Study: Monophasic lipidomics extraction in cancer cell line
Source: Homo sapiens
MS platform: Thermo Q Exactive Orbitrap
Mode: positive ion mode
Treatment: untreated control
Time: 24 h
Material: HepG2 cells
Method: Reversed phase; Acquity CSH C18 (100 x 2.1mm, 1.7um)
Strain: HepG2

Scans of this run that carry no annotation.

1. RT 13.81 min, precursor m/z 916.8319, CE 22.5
strong (>30%): 88.1121
medium (5-30%): 114.0662

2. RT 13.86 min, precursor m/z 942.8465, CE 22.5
strong (>30%): 88.1121
medium (5-30%): 114.0662

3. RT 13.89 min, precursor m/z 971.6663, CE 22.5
strong (>30%): 142.9480 851.7087
weak (<5%): 102.1280 124.9377 153.9061 178.1777 210.1338 314.2626 417.0353 597.4784 690.5658 707.7834 892.4921 945.1680

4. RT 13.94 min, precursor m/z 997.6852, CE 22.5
strong (>30%): 142.9481 877.7219
weak (<5%): 102.0152 164.1232 239.1453 314.0527 314.0897 321.1490 395.6895 514.0614 592.2264 621.9619 623.6993 701.5235 802.7695

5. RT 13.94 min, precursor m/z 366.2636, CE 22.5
strong (>30%): 88.1121

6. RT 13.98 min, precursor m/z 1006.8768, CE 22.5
strong (>30%): 102.1278
weak (<5%): 88.1123 256.7980

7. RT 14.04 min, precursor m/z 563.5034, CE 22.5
strong (>30%): 563.5013
medium (5-30%): 85.1014 88.0194 91.9827 196.7742 245.0666 472.9534

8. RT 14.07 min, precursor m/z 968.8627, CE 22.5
strong (>30%): 88.1121
weak (<5%): 114.0663

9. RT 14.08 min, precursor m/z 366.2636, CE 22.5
strong (>30%): 88.1121

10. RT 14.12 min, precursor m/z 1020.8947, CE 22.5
strong (>30%): 88.1121
weak (<5%): 70.8787 102.1281 114.0663 160.1483 221.0688 229.0918 645.7584 893.0474

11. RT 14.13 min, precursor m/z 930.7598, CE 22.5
strong (>30%): 88.1121 930.7604
medium (5-30%): 102.1278

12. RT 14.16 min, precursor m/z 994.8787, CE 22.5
strong (>30%): 88.1121

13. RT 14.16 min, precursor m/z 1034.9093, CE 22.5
strong (>30%): 91.2361 102.1278
medium (5-30%): 91.2300 504.2447
weak (<5%): 71.7632 73.9332 103.4442 177.5358

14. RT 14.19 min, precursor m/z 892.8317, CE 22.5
strong (>30%): 88.1121

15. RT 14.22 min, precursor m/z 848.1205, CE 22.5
strong (>30%): 549.4877 575.5031 577.5187
medium (5-30%): 61.0541 95.0855 265.2523 603.5343
weak (<5%): 63.9448 69.0700 81.0698 83.0855 97.1012 109.1011 111.1167 121.1011 123.1166 135.1167 237.2208 239.2366

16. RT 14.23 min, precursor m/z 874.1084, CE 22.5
strong (>30%): 575.5035 603.5347
medium (5-30%): 63.9449 265.2525
weak (<5%): 67.0596 81.0699 83.0855 95.0855 97.1012 109.1012 121.1012 135.1167 237.2212 339.2895

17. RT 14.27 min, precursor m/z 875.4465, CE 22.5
strong (>30%): 575.5032 576.5065 603.5343
medium (5-30%): 95.0856 265.2522 339.2890 577.5185 601.5185 604.5377
weak (<5%): 63.9451 67.0543 69.0700 81.0699 83.0855 97.1011 109.1013 111.1167 121.1011 123.1166 135.1167 149.1325 219.2108 237.2209 247.2415 578.5222 602.5206

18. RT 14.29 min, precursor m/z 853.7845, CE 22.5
strong (>30%): 94.8598 549.4882 552.5007 571.4673 575.5041 577.5154 579.5164 580.5287 581.5316 597.4849 599.5015
medium (5-30%): 109.1011 551.4990 553.5034 554.5080 578.5156

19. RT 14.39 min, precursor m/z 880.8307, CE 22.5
strong (>30%): 88.1121
medium (5-30%): 97.8551 97.8621 598.4910 600.5054 624.5062
weak (<5%): 591.2606 594.3759 597.4857 602.5277 623.5043 669.2677 732.1306

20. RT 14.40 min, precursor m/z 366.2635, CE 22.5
strong (>30%): 88.1121

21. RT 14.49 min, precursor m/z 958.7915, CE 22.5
strong (>30%): 88.1121
medium (5-30%): 102.1277 958.7905
weak (<5%): 74.0966

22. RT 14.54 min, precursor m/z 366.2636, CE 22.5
strong (>30%): 88.1121

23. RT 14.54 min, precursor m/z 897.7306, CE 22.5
strong (>30%): 897.7231
medium (5-30%): 88.1121 88.9751 210.1613 842.8685

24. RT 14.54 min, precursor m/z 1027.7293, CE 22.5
strong (>30%): 142.9481 907.7665
medium (5-30%): 197.7623 240.8588 384.9707

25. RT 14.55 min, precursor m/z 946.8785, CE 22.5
strong (>30%): 88.1121

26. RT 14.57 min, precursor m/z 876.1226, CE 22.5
strong (>30%): 577.5190 603.5344
medium (5-30%): 265.2524
weak (<5%): 81.0699 83.0856 95.0855 97.1012 109.1012 239.2369 605.5505

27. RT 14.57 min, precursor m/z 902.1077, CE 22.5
strong (>30%): 603.5342
medium (5-30%): 265.2521
weak (<5%): 67.0598 81.0698 83.0854 95.0854 97.1011 109.1011 135.1166 247.2417 339.2886 575.5031

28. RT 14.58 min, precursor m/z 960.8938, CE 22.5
strong (>30%): 102.1277
weak (<5%): 91.2333

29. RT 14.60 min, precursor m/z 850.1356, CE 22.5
strong (>30%): 551.5035 577.5189
medium (5-30%): 95.0855 239.2367 549.4875
weak (<5%): 71.0856 81.0699 83.0855 85.1012 97.1012 109.1012 265.2524 579.5338 605.5496

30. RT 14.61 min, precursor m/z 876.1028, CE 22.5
strong (>30%): 577.5191 603.5345
medium (5-30%): 265.2525
weak (<5%): 81.0699 83.0855 95.0856 97.1012 109.1012 135.1167 239.2373 575.5027 605.5507

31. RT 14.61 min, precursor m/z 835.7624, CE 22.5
strong (>30%): 102.0691 273.9063 365.7849 507.5713 552.5046 553.5081 578.5260 579.5189

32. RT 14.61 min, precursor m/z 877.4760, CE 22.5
strong (>30%): 577.5189 578.5224 603.5344
medium (5-30%): 265.2523 604.5381
weak (<5%): 69.0700 81.0699 83.0855 95.0855 97.1012 109.1013 121.1012 239.2367 575.5032 605.5508

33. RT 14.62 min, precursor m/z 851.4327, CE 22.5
strong (>30%): 551.5034 577.5189 578.5223
medium (5-30%): 95.0855 239.2366 549.4880 552.5065
weak (<5%): 69.0700 71.0856 81.0699 83.0855 85.1011 97.1012 109.1012 123.1168 265.2525 313.2735 550.4912 579.5343 580.5389 605.5494

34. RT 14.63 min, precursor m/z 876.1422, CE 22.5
strong (>30%): 577.5190 603.5345
medium (5-30%): 265.2523
weak (<5%): 67.0595 83.0855 95.0855 239.2367 575.5032 605.5503

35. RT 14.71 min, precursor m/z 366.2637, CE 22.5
strong (>30%): 88.1120

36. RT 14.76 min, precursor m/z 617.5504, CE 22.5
strong (>30%): 617.5509
medium (5-30%): 63.6350 63.9391 73.8240 78.2319 89.3250 91.2336 96.4921 101.4638 150.2821 191.4195 192.2589 264.5696 522.6743
weak (<5%): 50.7645

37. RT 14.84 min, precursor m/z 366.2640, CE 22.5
strong (>30%): 88.1121

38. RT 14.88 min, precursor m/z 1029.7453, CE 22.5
strong (>30%): 142.9481 909.7881
weak (<5%): 88.0376 90.9481 116.1433 293.8232 349.0580 920.2683

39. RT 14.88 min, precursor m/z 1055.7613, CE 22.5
strong (>30%): 142.9481 935.8077
medium (5-30%): 74.9716 99.0109 128.9767 399.0313 465.3012 526.3447 669.2344 718.7831

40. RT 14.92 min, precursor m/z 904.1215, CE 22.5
strong (>30%): 577.5188 603.5344 605.5502
medium (5-30%): 95.0855 265.2522 631.5653
weak (<5%): 71.0856 81.0698 83.0855 97.1011 109.1011 111.1167 121.1010 123.1166 135.1166 239.2365
